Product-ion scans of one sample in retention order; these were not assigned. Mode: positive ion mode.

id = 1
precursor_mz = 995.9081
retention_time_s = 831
Peak m/z	RelativeIntensity
995.906	999
977.906	156
695.655	94
695.629	113
683.605	168
665.598	851
401.366	49
401.345	206
384.326	194
355.299	54
$$$$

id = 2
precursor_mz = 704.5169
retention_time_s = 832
Peak m/z	RelativeIntensity
687.628	319
686.612	148
669.612	999
668.603	694
404.370	141
403.362	156
402.356	148
387.342	219
386.335	226
385.329	255
$$$$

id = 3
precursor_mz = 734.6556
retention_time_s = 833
Peak m/z	RelativeIntensity
717.593	496
704.627	674
703.634	363
699.594	309
681.593	999
667.611	437
401.354	315
399.336	209
385.331	269
384.320	324
$$$$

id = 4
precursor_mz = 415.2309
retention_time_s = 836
Peak m/z	RelativeIntensity
415.226	999
74.098	77
$$$$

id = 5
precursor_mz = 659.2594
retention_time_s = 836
Peak m/z	RelativeIntensity
659.255	999
642.618	39
642.599	48
641.621	42
545.185	31
529.185	71
386.338	61
375.332	37
359.311	41
358.307	45
$$$$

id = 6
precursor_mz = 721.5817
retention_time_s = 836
Peak m/z	RelativeIntensity
704.625	360
691.631	236
691.601	999
686.618	235
668.609	956
666.614	232
403.370	382
402.359	247
387.329	176
386.337	352
$$$$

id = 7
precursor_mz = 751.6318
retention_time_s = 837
Peak m/z	RelativeIntensity
721.589	999
721.563	200
$$$$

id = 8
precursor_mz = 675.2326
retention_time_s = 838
Peak m/z	RelativeIntensity
675.231	999
658.599	64
658.569	64
640.583	607
640.560	105
401.343	175
385.316	73
384.328	146
375.337	129
359.308	71
$$$$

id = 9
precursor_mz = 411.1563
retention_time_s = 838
Peak m/z	RelativeIntensity
411.153	999
394.319	59
80.951	85
$$$$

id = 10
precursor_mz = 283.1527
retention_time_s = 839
Peak m/z	RelativeIntensity
283.150	999
248.245	234
100.073	149
93.073	287
89.063	140
82.075	180
80.060	133
69.076	41
55.057	166
45.035	216
$$$$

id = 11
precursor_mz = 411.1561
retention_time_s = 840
Peak m/z	RelativeIntensity
411.155	999
353.140	92
332.284	43
217.020	74
217.006	11
133.062	8
121.066	8
107.047	11
90.977	10
80.052	16
$$$$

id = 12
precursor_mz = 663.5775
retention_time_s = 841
Peak m/z	RelativeIntensity
663.569	405
645.606	999
551.343	124
495.284	59
495.261	73
381.400	103
381.377	129
100.113	119
$$$$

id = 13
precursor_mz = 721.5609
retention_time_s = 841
Peak m/z	RelativeIntensity
704.623	659
686.611	189
668.608	999
642.615	91
404.357	181
402.348	72
387.333	98
386.345	204
385.329	80
384.327	141
$$$$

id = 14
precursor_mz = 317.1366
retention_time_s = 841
Peak m/z	RelativeIntensity
317.222	176
317.186	420
317.151	70
317.128	999
$$$$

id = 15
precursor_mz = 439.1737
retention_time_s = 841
Peak m/z	RelativeIntensity
439.169	999
371.137	190
360.347	75
360.325	224
354.145	309
318.288	281
318.263	70
276.231	240
94.068	89
80.050	182
$$$$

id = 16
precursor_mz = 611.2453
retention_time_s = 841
Peak m/z	RelativeIntensity
611.239	999
401.973	141
356.068	692
355.072	582
282.051	201
281.053	216
268.002	148
267.000	186
222.083	148
221.084	230
$$$$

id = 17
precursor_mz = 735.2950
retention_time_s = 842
Peak m/z	RelativeIntensity
735.297	999
718.608	283
345.164	261
$$$$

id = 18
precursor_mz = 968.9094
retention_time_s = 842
Peak m/z	RelativeIntensity
951.873	626
739.573	260
668.619	121
667.612	999
666.623	49
666.587	72
403.365	97
401.345	94
386.343	158
384.326	88
$$$$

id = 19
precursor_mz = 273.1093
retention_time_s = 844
Peak m/z	RelativeIntensity
273.112	999
146.909	488
102.094	136
$$$$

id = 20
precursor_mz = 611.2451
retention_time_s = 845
Peak m/z	RelativeIntensity
611.237	999
401.984	120
356.070	678
355.068	510
281.052	170
268.004	185
267.000	199
222.086	117
221.082	168
73.049	118
$$$$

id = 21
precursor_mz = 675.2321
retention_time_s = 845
Peak m/z	RelativeIntensity
675.227	999
658.615	77
658.592	83
640.598	109
640.574	194
639.596	45
385.334	52
375.327	52
359.309	57
358.313	53
$$$$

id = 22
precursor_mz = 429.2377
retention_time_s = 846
Peak m/z	RelativeIntensity
429.242	999
371.148	48
371.134	24
288.191	85
195.040	105
117.104	68
116.968	54
102.131	51
98.921	69
73.049	43
$$$$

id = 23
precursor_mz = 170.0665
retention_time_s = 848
Peak m/z	RelativeIntensity
110.009	163
86.994	288
68.984	999
66.021	109
$$$$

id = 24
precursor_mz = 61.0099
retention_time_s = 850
Peak m/z	RelativeIntensity
56.966	106
55.959	60
54.498	147
43.960	79
43.957	132
43.021	999
40.502	205
40.496	831
$$$$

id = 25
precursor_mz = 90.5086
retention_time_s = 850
Peak m/z	RelativeIntensity
84.948	52
83.996	59
83.939	153
81.941	50
57.937	999
56.968	82
49.991	77
41.030	84
40.021	41
$$$$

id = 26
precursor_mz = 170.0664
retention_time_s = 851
Peak m/z	RelativeIntensity
140.913	48
110.010	205
96.936	99
86.994	429
84.964	60
83.929	55
68.984	999
67.938	76
66.022	102
$$$$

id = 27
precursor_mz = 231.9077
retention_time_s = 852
Peak m/z	RelativeIntensity
172.936	144
157.889	106
156.890	93
113.899	53
112.926	85
112.904	69
111.915	42
95.920	60
85.965	56
84.961	999
$$$$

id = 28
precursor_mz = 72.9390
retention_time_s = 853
Peak m/z	RelativeIntensity
72.939	288
58.046	64
57.035	191
55.937	126
55.057	999
49.990	417
45.039	282
43.026	110
43.020	659
43.001	248
$$$$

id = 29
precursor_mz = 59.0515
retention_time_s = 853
Peak m/z	RelativeIntensity
59.052	137
53.004	54
44.032	42
43.022	999
42.012	52
$$$$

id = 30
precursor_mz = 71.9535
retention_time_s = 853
Peak m/z	RelativeIntensity
71.954	999
61.931	380
55.960	803
$$$$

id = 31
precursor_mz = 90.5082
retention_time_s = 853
Peak m/z	RelativeIntensity
84.949	80
83.939	271
81.940	610
72.940	345
57.937	999
56.970	111
55.937	291
49.990	76
42.037	56
41.027	56
$$$$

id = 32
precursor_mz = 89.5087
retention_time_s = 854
Peak m/z	RelativeIntensity
81.937	999
72.937	58
71.933	41
55.937	364
$$$$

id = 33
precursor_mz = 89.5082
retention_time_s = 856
Peak m/z	RelativeIntensity
81.939	999
72.938	121
55.937	273
$$$$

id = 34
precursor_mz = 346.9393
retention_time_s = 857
Peak m/z	RelativeIntensity
272.791	94
246.867	999
232.805	87
214.921	42
172.862	335
156.889	213
149.025	173
128.898	64
128.873	97
84.961	78
$$$$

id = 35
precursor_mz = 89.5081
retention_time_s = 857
Peak m/z	RelativeIntensity
81.937	999
72.938	104
71.931	49
55.937	402
41.031	71
$$$$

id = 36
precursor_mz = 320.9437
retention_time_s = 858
Peak m/z	RelativeIntensity
264.885	326
261.950	181
260.913	284
220.868	999
219.859	190
172.862	305
156.891	170
145.858	232
143.865	202
84.961	310
$$$$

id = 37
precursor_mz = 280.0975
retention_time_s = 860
Peak m/z	RelativeIntensity
220.868	191
160.991	186
150.027	667
149.024	999
142.979	149
135.945	264
118.943	196
117.936	458
100.933	199
84.960	135
$$$$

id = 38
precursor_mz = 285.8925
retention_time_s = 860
Peak m/z	RelativeIntensity
244.867	423
200.878	448
185.953	246
170.867	999
155.000	281
141.861	215
128.873	154
126.877	203
113.966	193
72.939	154
$$$$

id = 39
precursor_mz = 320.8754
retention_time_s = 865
Peak m/z	RelativeIntensity
233.855	528
220.866	999
189.868	399
174.872	486
172.862	708
159.857	352
145.861	376
143.860	614
127.866	609
84.959	380
$$$$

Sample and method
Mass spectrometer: TripleTOF 5600
Method: positive mode, TripleTOF 5600
Run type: pooled QC
Study: Nitrogen deposition soil samples
Accession: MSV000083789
